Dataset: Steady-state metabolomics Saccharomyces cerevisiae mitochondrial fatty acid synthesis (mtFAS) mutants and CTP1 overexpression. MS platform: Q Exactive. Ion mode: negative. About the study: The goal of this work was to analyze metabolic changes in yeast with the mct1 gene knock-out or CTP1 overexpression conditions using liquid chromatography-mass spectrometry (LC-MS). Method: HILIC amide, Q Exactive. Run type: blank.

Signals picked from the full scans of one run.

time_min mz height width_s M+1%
2.27 183.051 9.4e5 2 -
2.27 111.020 3.5e6 12 -
2.27 101.000 3.5e6 2 -
2.27 103.018 1.5e6 2 -
2.27 113.000 1.4e6 7 -
2.28 148.063 3.8e6 13 -
2.28 279.111 3.6e6 2 -
2.28 293.127 2.9e6 1 -
2.28 305.127 2.8e6 1 -
2.28 214.110 2.6e6 2 -
2.28 226.110 2.2e6 1 -
2.28 173.058 2.0e6 2 -
2.28 290.116 2.0e6 2 -
2.28 215.105 1.8e6 2 -
2.28 120.061 1.7e6 6 -
2.28 268.132 1.7e6 2 -
2.28 252.089 1.4e6 3 -
2.28 257.079 1.4e6 3 -
2.28 254.079 1.4e6 3 -
2.28 332.137 1.3e6 2 -
2.28 267.111 1.3e6 2 -
2.28 151.099 1.3e6 1 -
2.28 212.069 1.3e6 2 -
2.28 269.079 1.3e6 2 -
2.28 242.116 1.3e6 3 -
2.28 266.079 1.3e6 3 -
2.28 307.106 1.2e6 3 -
2.28 254.105 1.2e6 2 -
2.28 238.110 1.2e6 1 -
2.28 323.137 1.2e6 3 -
2.28 228.053 1.1e6 3 -
2.28 134.047 1.1e6 3 -
2.28 192.042 1.1e6 2 -
2.28 295.106 1.1e6 2 -
2.28 304.131 1.1e6 2 -
2.28 271.131 1.0e6 3 -
2.28 310.106 1.0e6 2 -
2.28 281.126 1.0e6 1 -
2.28 296.090 1.0e6 2 -
2.28 229.121 9.9e5 2 -
2.28 331.142 9.3e5 2 -
2.30 82.030 3.1e6 2 -
2.31 137.987 1.6e6 4 -
2.32 117.929 2.2e6 7 -
2.32 283.264 1.7e6 3 -
2.32 281.248 1.1e6 9 -
2.33 124.015 3.3e6 1 -
2.33 118.005 3.1e6 1 -
2.33 133.016 2.0e6 1 -
2.33 103.018 1.2e6 1 -
2.33 141.021 5.5e6 1 -
2.33 144.044 3.0e6 1 -
2.33 186.042 2.6e6 1 -
2.33 208.063 2.1e6 1 -
2.33 114.010 2.1e6 1 -
2.33 145.016 2.0e6 1 -
2.33 156.032 1.8e6 2 -
2.33 221.058 1.6e6 1 -
2.33 168.032 1.6e6 1 -
2.33 303.111 1.4e6 2 -
2.33 183.031 1.3e6 1 -
2.33 147.040 1.2e6 1 -
2.34 171.103 2.4e6 1 -
2.34 255.233 2.1e6 5 -
2.34 101.061 2.2e6 3 -
2.34 115.077 1.2e6 3 -
2.35 130.029 1.7e6 1 -
2.35 140.026 1.4e6 4 -
2.35 108.057 5.5e6 3 -
2.35 81.046 5.2e6 2 -
2.35 115.031 4.8e6 4 -
2.35 134.073 3.9e6 4 -
2.35 106.037 3.3e6 2 -
2.35 117.046 2.7e6 8 -
2.35 203.094 2.6e6 6 -
2.35 129.046 2.1e6 4 -
2.35 176.083 2.1e6 5 -
2.35 93.046 1.7e6 2 -
2.35 215.094 1.7e6 3 -
2.35 122.073 1.5e6 3 -
2.35 103.031 1.5e6 3 -
2.35 199.099 1.3e6 4 -
2.35 103.018 1.3e6 2 -
2.35 188.083 1.2e6 3 -
2.35 124.056 1.1e6 5 -
2.35 160.088 9.4e5 4 -
2.36 297.134 3.0e6 2 -
2.36 135.895 1.5e6 4 -
2.37 127.052 1.4e6 5 -
2.37 75.009 1.5e6 1 -
2.37 197.047 1.4e6 3 -
2.37 204.078 1.4e6 4 -
2.37 153.031 1.3e6 2 -
2.37 167.046 1.3e6 2 -
2.37 231.089 1.3e6 4 -
2.37 112.004 1.2e6 3 -
2.37 258.099 1.1e6 4 -
2.37 221.068 1.1e6 3 -
2.37 165.031 1.0e6 3 -
2.37 72.993 9.4e5 3 -
